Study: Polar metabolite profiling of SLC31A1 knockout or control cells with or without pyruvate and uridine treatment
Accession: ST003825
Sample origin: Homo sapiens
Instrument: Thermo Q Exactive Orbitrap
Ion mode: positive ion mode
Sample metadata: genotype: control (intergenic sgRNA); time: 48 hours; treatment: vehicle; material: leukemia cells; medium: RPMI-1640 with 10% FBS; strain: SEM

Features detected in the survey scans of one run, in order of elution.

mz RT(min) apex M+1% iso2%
407.053 13.35 3.7e4 - -
179.064 13.35 3.4e4 - -
400.052 13.35 3.2e4 - -
299.086 13.35 2.9e4 - -
152.034 13.35 2.9e4 - -
514.103 13.35 2.8e4 - -
988.700 13.38 6.0e4 - -
988.816 13.38 3.5e4 - -
456.097 13.40 7.8e4 - -
988.583 13.40 4.8e4 - -
993.499 13.40 3.3e4 - -
461.053 13.40 3.1e4 - -
481.081 13.46 7.0e4 - -
136.112 13.48 2.9e4 - -
84.081 13.51 3.3e4 - -
246.181 13.56 1.4e5 - -
256.175 13.56 3.5e4 - -
147.055 13.56 3.0e4 - -
988.642 13.59 3.3e4 - -
136.100 13.61 4.9e4 - -
154.124 13.64 1.1e5 - -
111.092 13.66 2.8e5 - -
371.020 13.66 1.5e5 14 -
349.039 13.66 7.1e4 - -
199.091 13.66 4.2e4 - -
90.094 13.66 4.1e4 - -
709.786 13.66 3.0e4 - -
393.003 13.69 5.2e4 - -
714.972 13.69 3.3e4 - -
366.065 13.71 3.1e5 14 -
412.070 13.71 4.9e4 - -
386.995 13.71 3.8e4 - -
714.637 13.74 5.7e4 - -
779.784 13.77 5.7e4 - -
100.087 13.79 2.5e5 - -
714.804 13.79 7.0e4 - -
779.420 13.79 6.1e4 - -
146.165 13.82 3.8e5 - -
221.003 13.82 2.3e5 - -
440.942 13.82 2.1e5 - -
242.985 13.82 1.4e5 - -
249.108 13.82 1.2e5 - -
189.087 13.82 9.6e4 - -
216.086 13.82 5.3e4 - -
258.110 13.82 5.2e4 - -
168.946 13.82 4.7e4 - -
201.087 13.82 4.5e4 - -
219.097 13.82 4.5e4 - -
177.087 13.82 3.7e4 - -
714.471 13.87 4.6e4 - -
281.028 13.87 3.2e4 - -
70.065 13.90 8.1e4 - -
343.026 13.92 6.8e4 - -
560.106 13.92 6.0e4 - -
401.031 13.92 3.6e4 - -
396.075 13.92 2.9e4 - -
857.160 13.92 2.9e4 - -
714.554 13.95 4.9e4 - -
321.044 13.95 4.5e4 - -
237.196 13.95 2.9e4 - -
221.003 13.97 1.5e5 - -
714.721 13.97 7.3e4 - -
113.107 14.00 2.9e5 - -
779.512 14.00 7.8e4 - -
779.877 14.00 5.3e4 - -
75.075 14.00 3.2e4 - -
827.917 14.00 3.0e4 97 -
118.086 14.02 4.1e5 - -
130.097 14.02 3.6e5 - -
175.090 14.02 5.0e4 - -
152.071 14.02 2.9e4 - -
175.180 14.05 1.3e5 - -
157.108 14.05 8.7e4 - -
175.106 14.05 7.7e4 - -
710.072 14.05 6.6e4 - -
238.115 14.05 5.7e4 - -
229.091 14.05 5.5e4 - -
73.063 14.05 4.1e4 - -
627.116 14.05 3.5e4 - -
175.136 14.05 3.4e4 - -
124.041 14.05 3.3e4 - -
206.067 14.05 3.3e4 - -
484.092 14.05 3.0e4 - -
175.112 14.07 3.2e5 - -
116.071 14.07 1.5e5 - -
212.212 14.07 6.5e4 - -
179.090 14.07 6.4e4 - -
213.075 14.07 4.3e4 - -
294.226 14.07 3.9e4 - -
74.023 14.07 3.8e4 - -
87.079 14.07 3.6e4 - -
349.229 14.07 3.0e4 - -
175.111 14.10 3.7e5 - -
219.083 14.10 1.9e5 - -
72.081 14.10 1.3e5 - -
175.108 14.10 1.3e5 - -
175.056 14.10 1.3e5 - -
163.071 14.10 9.6e4 - -
138.105 14.10 8.7e4 - -
185.120 14.10 6.8e4 - -
